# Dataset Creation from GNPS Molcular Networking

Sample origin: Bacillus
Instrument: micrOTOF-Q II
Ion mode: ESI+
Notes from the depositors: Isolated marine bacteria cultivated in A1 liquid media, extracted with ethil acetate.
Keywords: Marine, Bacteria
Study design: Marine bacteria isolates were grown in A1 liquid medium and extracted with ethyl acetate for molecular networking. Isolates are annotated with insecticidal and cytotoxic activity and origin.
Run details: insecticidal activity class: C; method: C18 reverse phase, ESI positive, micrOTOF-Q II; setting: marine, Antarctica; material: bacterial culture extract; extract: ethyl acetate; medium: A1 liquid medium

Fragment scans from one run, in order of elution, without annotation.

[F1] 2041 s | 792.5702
- "130.1574","100"
- "131.1601","11"
- "132.1641","3"
- "695.3544","3"
- "710.3883","4"
- "711.3843","6"
- "712.3831","5"

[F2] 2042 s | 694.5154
- "117.0909","60"
- "291.2112","47"
- "309.2672","100"
- "313.2138","40"
- "407.3043","99"
- "465.3542","47"
- "505.3190","40"
- "523.3793","39"
- "661.4565","44"
- "679.4560","49"

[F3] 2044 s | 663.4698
- "327.0744","55"
- "383.1375","66"
- "384.1359","19"
- "439.1979","45"
- "440.2089","14"
- "495.2616","24"
- "551.3266","48"
- "607.3876","100"
- "608.3909","60"
- "609.3912","11"

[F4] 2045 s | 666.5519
- "327.0854","53"
- "328.0697","36"
- "383.1385","83"
- "439.2037","53"
- "495.2605","38"
- "552.3309","51"
- "607.3879","80"
- "608.3930","82"
- "663.4542","67"
- "664.4588","100"

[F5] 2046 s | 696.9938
- "117.0952","100"
- "273.1789","54"
- "291.2146","38"
- "309.2782","38"
- "311.2978","36"
- "331.2059","34"
- "407.2955","37"
- "408.2927","35"
- "664.4401","39"
- "683.5182","63"

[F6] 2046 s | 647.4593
- "147.1119","4"
- "291.1146","8"
- "311.3237","4"
- "329.1661","4"
- "347.1716","7"
- "348.1835","5"
- "369.3738","5"
- "385.2385","4"
- "645.4904","21"
- "647.4524","100"

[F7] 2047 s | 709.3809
- "327.0744","19"
- "383.1385","34"
- "439.2013","51"
- "440.1993","29"
- "495.2609","60"
- "496.2630","22"
- "607.3842","21"
- "663.4542","97"
- "664.4550","100"
- "665.4502","20"

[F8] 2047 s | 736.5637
- "255.2377","100"
- "343.1950","22"
- "389.2213","26"
- "495.2551","45"
- "496.2624","30"
- "609.4011","23"
- "663.4502","92"
- "733.5426","27"
- "734.5286","21"
- "735.0031","22"

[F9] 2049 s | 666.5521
- "145.1199","61"
- "289.2292","60"
- "327.0761","72"
- "383.1339","43"
- "439.2122","46"
- "495.2517","45"
- "607.3885","88"
- "608.3810","63"
- "663.4479","93"
- "664.4624","100"

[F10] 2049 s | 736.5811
- "255.2288","17"
- "256.2347","4"
- "383.1292","9"
- "439.1876","8"
- "495.2583","3"
- "663.4447","9"
- "664.4529","10"
- "733.5410","5"
- "734.5463","8"
- "736.5854","100"

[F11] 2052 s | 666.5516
- "145.1223","100"
- "289.2313","67"
- "327.0724","56"
- "384.1346","52"
- "551.3291","46"
- "552.3394","40"
- "607.3835","69"
- "608.3818","90"
- "663.4304","98"
- "664.4600","79"

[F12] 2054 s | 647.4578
- "291.1163","7"
- "296.1563","2"
- "329.1717","3"
- "330.1638","2"
- "347.1751","11"
- "385.2188","5"
- "386.2163","2"
- "403.2374","6"
- "645.4847","12"
- "647.4557","100"

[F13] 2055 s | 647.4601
- "147.1196","2"
- "291.1104","10"
- "311.3228","4"
- "329.1700","4"
- "347.1765","8"
- "385.2361","2"
- "403.2341","4"
- "449.2220","2"
- "645.4982","13"
- "647.4552","100"

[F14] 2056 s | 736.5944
- "109.0986","4"
- "255.2377","15"
- "256.2254","7"
- "279.1986","4"
- "411.3676","5"
- "663.4609","6"
- "664.4483","7"
- "733.5271","9"
- "734.5272","9"
- "736.5881","100"

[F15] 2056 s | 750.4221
- "693.3475","18"
- "694.3542","10"
- "695.3505","9"
- "709.3771","100"
- "710.3792","56"
- "711.3802","50"
- "712.3793","24"
- "734.3719","9"
- "735.3762","5"
- "736.3674","5"

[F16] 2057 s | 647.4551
- "147.1219","4"
- "291.1132","3"
- "347.1789","5"
- "348.1767","3"
- "385.2287","4"
- "403.2420","5"
- "404.2343","2"
- "465.2844","2"
- "645.4846","13"
- "647.4532","100"

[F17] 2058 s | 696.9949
- "117.0909","100"
- "309.2184","67"
- "349.2572","41"
- "371.2391","37"
- "389.2585","61"
- "447.2944","59"
- "505.3177","65"
- "563.3745","61"
- "620.4297","48"
- "679.4600","50"

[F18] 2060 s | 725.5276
- "341.3294","5"
- "383.1541","4"
- "439.1959","8"
- "440.2132","5"
- "608.3906","6"
- "663.4555","10"
- "664.4612","13"
- "685.4331","100"
- "686.4339","35"
- "687.4463","16"

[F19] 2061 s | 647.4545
- "105.0621","2"
- "291.1061","3"
- "292.1187","3"
- "329.1656","2"
- "347.1703","4"
- "403.2374","4"
- "459.2880","2"
- "591.4166","2"
- "645.4835","6"
- "647.4553","100"

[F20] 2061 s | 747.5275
- "341.3429","3"
- "387.2023","4"
- "653.3059","4"
- "693.3438","15"
- "694.3514","6"
- "709.3756","100"
- "710.3839","23"
- "711.3716","9"
- "734.3783","9"
- "745.5739","8"

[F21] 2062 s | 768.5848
- "102.1295","100"
- "108.0803","19"
- "117.0868","26"
- "139.1521","18"
- "341.3232","26"
- "349.2773","18"
- "358.2650","20"
- "582.2266","17"
- "635.3647","18"
- "766.7000","19"

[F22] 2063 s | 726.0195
- "342.3420","7"
- "439.1934","6"
- "440.1908","7"
- "496.2643","8"
- "664.4578","23"
- "665.4685","9"
- "685.4296","100"
- "686.4373","53"
- "687.4179","7"
- "726.0175","10"

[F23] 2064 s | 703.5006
- "327.0754","7"
- "383.1439","34"
- "439.1989","24"
- "495.2561","20"
- "607.3896","15"
- "663.4503","100"
- "664.4591","20"
- "696.4379","9"
- "700.5682","7"
- "701.4130","20"

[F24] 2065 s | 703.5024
- "327.0808","13"
- "341.3336","17"
- "439.1905","29"
- "495.2601","24"
- "607.3875","16"
- "663.4528","100"
- "664.4625","13"
- "695.0031","11"
- "701.5139","13"
- "703.5107","17"

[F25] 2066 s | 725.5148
- "117.0832","5"
- "383.1418","5"
- "439.1969","12"
- "663.4554","9"
- "664.4537","11"
- "685.4318","100"
- "686.4332","44"
- "687.4369","13"
- "701.3748","5"
- "711.5616","5"

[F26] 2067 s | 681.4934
- "327.0779","23"
- "383.1390","41"
- "439.1964","53"
- "440.2082","16"
- "495.2587","32"
- "496.2657","15"
- "607.3862","29"
- "663.4459","100"
- "664.4547","51"
- "665.4525","15"

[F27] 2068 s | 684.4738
- "327.0801","32"
- "341.3417","30"
- "377.1983","29"
- "384.1591","34"
- "441.1939","35"
- "496.2594","55"
- "609.3940","33"
- "664.4572","100"
- "665.4557","81"
- "682.5455","32"

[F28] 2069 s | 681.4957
- "327.0764","14"
- "383.1382","36"
- "439.2002","41"
- "440.2053","18"
- "495.2625","24"
- "607.3843","18"
- "608.3828","12"
- "663.4484","100"
- "664.4547","50"
- "665.4485","17"

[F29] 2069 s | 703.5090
- "295.6849","9"
- "353.2039","7"
- "383.1392","18"
- "439.2006","51"
- "440.2108","7"
- "495.2573","24"
- "607.3995","19"
- "663.4460","100"
- "664.4640","12"
- "701.4258","11"

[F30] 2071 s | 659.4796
- "297.3170","26"
- "327.0726","42"
- "383.1317","29"
- "385.3557","58"
- "397.2365","37"
- "439.2006","45"
- "459.2960","52"
- "551.3182","53"
- "607.3895","100"
- "659.4869","81"
